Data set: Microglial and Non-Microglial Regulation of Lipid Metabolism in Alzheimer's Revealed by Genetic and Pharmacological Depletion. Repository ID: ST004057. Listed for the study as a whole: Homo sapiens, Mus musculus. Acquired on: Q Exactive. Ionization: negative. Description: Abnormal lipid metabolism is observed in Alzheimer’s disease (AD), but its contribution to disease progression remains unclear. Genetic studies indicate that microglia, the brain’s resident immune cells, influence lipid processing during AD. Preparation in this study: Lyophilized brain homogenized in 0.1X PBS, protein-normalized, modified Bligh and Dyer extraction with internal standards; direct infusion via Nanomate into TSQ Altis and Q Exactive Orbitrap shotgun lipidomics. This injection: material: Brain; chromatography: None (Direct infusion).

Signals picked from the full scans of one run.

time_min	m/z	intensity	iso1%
3.80	755.941	6.8e4	-
3.80	732.551	6.4e4	-
3.80	895.576	6.4e4	-
3.81	806.498	7.1e4	-
3.81	718.533	6.5e4	-
3.81	656.572	5.9e4	-
3.82	843.590	5.6e4	-
3.83	654.556	7.2e4	-
3.84	877.623	6.7e4	-
3.84	890.680	5.8e4	-
3.85	632.445	6.8e4	-
3.86	591.399	7.3e4	-
3.86	577.260	6.8e4	-
3.86	681.500	5.8e4	-
3.87	772.582	7.1e4	-
3.88	910.460	7.3e4	-
3.90	864.564	7.3e4	-
3.91	730.562	6.5e4	-
3.92	670.939	7.5e4	-
3.92	946.577	5.6e4	-
3.92	846.616	5.4e4	-
3.93	560.451	7.1e4	-
3.93	753.558	5.4e4	-
3.94	820.538	7.5e4	-
3.94	870.617	6.5e4	-
3.95	904.513	4.9e4	-
